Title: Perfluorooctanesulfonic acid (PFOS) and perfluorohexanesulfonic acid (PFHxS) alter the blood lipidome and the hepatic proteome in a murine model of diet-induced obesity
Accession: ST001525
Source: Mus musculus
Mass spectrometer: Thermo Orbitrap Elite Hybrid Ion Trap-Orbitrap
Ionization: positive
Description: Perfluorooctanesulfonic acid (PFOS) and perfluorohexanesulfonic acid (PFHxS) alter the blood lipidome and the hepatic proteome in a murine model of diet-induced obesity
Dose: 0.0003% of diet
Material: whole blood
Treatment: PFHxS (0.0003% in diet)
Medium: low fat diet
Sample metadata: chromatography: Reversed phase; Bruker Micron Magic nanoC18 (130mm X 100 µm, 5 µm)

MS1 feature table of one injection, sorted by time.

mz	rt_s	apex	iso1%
766.572	3171	1.1e3	-
764.542	3176	4.6e3	46
680.413	3176	2.7e3	-
766.450	3176	2.4e3	-
650.438	3176	2.1e3	-
592.360	3176	1.9e3	-
938.538	3176	1.7e3	-
764.601	3176	1.6e3	-
739.649	3176	1.5e3	-
532.736	3176	1.5e3	-
828.500	3176	1.5e3	-
664.381	3176	1.4e3	-
792.564	3176	1.4e3	-
932.222	3176	1.4e3	-
709.411	3176	1.2e3	-
670.406	3176	1.2e3	-
652.381	3179	6.4e3	-
666.397	3179	5.4e3	38
706.429	3179	2.9e3	-
902.538	3179	2.1e3	53
580.360	3179	2.0e3	-
507.108	3179	1.6e3	-
679.411	3179	1.5e3	-
677.296	3179	1.4e3	-
454.901	3179	1.4e3	-
801.181	3179	1.4e3	-
578.344	3179	1.3e3	-
800.159	3179	1.3e3	-
919.538	3179	1.2e3	-
812.507	3179	1.2e3	-
800.580	3179	1.2e3	-
755.541	3179	1.1e3	-
900.523	3179	1.1e3	-
722.424	3182	3.0e3	-
672.279	3182	2.7e3	-
543.325	3182	2.3e3	-
748.439	3182	2.2e3	-
920.549	3182	2.1e3	-
1056.295	3182	1.8e3	-
814.522	3182	1.5e3	-
720.408	3182	1.4e3	-
836.541	3182	1.4e3	-
765.177	3182	1.4e3	-
857.514	3182	1.3e3	-
803.242	3182	1.3e3	-
842.589	3182	1.2e3	-
624.387	3185	4.2e3	40
546.355	3185	3.5e3	-
762.455	3185	2.5e3	-
708.407	3185	2.4e3	-
736.440	3185	1.8e3	-
791.247	3185	1.8e3	74
764.434	3185	1.8e3	-
839.561	3185	1.5e3	-
734.424	3185	1.5e3	-
805.262	3185	1.5e3	-
811.490	3185	1.4e3	-
738.419	3185	1.4e3	-
767.465	3185	1.3e3	-
729.591	3185	1.2e3	-
748.575	3185	1.1e3	-
668.413	3188	4.0e3	41
654.397	3188	3.0e3	44
678.397	3188	2.3e3	-
861.527	3188	1.9e3	-
746.424	3188	1.9e3	-
846.511	3188	1.8e3	-
832.533	3188	1.7e3	-
581.285	3188	1.6e3	-
658.407	3188	1.5e3	-
394.090	3188	1.4e3	-
750.455	3188	1.3e3	-
894.228	3188	1.3e3	-
472.134	3188	1.2e3	-
836.198	3193	3.0e3	-
500.933	3193	2.1e3	-
694.429	3193	2.1e3	-
947.219	3193	1.2e3	74
1000.286	3197	1.1e4	-
926.267	3197	1.0e4	-
1147.325	3197	6.6e3	-
1073.307	3197	4.2e3	-
1002.285	3197	3.7e3	-
1150.323	3197	2.4e3	54
1116.285	3197	1.2e3	-
916.518	3197	1.0e3	-
1076.304	3200	1.4e3	-
522.118	3200	8.4e2	-
610.371	3208	1.1e4	32
606.553	3208	5.5e3	-
780.465	3208	4.3e3	42
904.554	3208	2.0e3	-
818.589	3208	1.6e3	-
761.204	3208	1.2e3	-
738.455	3208	1.2e3	-
696.409	3208	1.2e3	-
704.414	3208	1.1e3	-
934.528	3208	1.1e3	-
684.408	3208	1.1e3	-
872.565	3208	1.1e3	-
694.392	3208	1.1e3	-
732.444	3208	1.1e3	-
728.144	3208	1.1e3	-
1152.282	3208	1.0e3	-
725.443	3208	1.0e3	-
862.544	3208	9.7e2	-
419.031	3208	9.7e2	-
634.371	3208	9.7e2	-
693.417	3208	9.5e2	-
595.137	3208	9.1e2	-
817.258	3208	9.1e2	-
623.316	3208	9.0e2	-
374.097	3208	8.9e2	-
707.432	3208	8.8e2	-
543.118	3208	8.5e2	-
817.577	3208	8.4e2	-
864.523	3208	8.2e2	-
676.380	3208	8.1e2	-
924.269	3212	1.6e4	81
998.288	3212	1.6e4	87
850.250	3212	1.1e4	70
927.268	3212	5.8e3	44
1149.324	3212	4.2e3	-
702.214	3212	2.8e3	-
710.424	3212	2.3e3	37
878.538	3212	1.3e3	-
921.553	3212	1.3e3	48
888.559	3212	1.1e3	-
804.465	3212	9.7e2	-
860.527	3212	9.3e2	-
740.435	3212	8.9e2	-
1146.325	3213	5.9e3	-
1072.306	3213	4.2e3	-
1220.344	3213	2.1e3	114
723.427	3213	8.5e2	-
765.438	3213	6.2e2	-
686.182	3215	3.1e3	68
929.265	3217	1.2e3	-
655.122	3217	1.0e3	-
1078.264	3217	7.3e2	-
751.195	3217	6.7e2	-
1224.343	3219	1.3e3	-
705.211	3219	7.6e2	-
849.531	3219	7.0e2	-
1042.268	3222	8.3e2	-
847.516	3222	8.3e2	-
1075.305	3226	2.6e3	-
1003.284	3226	1.7e3	40
703.214	3226	1.5e3	-
926.248	3226	1.1e3	88
707.433	3226	7.3e2	-
848.565	3226	6.6e2	-
596.356	3228	3.7e3	41
704.210	3228	1.6e3	-
792.465	3228	8.8e2	-
689.180	3228	7.7e2	-
880.554	3228	6.0e2	-
648.280	3229	1.4e3	-
632.354	3229	1.1e3	-
612.200	3229	9.6e2	-
653.143	3229	8.5e2	-
802.485	3229	7.4e2	-
708.170	3229	7.1e2	-
751.459	3229	6.9e2	-
681.417	3229	6.8e2	-
566.071	3229	6.6e2	-
696.408	3235	9.1e2	-
628.195	3235	7.7e2	-
906.570	3239	7.5e2	-
767.453	3239	7.0e2	-
779.454	3248	6.9e2	-
875.200	3248	6.2e2	-
765.475	3248	6.2e2	-
704.413	3250	6.2e2	-
519.325	3257	1.1e3	-
695.433	3257	6.8e2	-
664.418	3259	7.2e2	-
747.190	3259	6.4e2	-
430.888	3260	6.1e3	-
432.885	3260	5.4e3	-
428.891	3260	3.9e3	-
434.882	3260	2.4e3	-
888.560	3267	6.5e2	-
425.215	3274	6.4e2	-
432.885	3279	6.9e3	-
430.888	3279	6.3e3	-
428.891	3279	3.9e3	-
434.882	3279	2.4e3	-
436.879	3279	6.4e2	-
432.885	3289	5.6e3	-
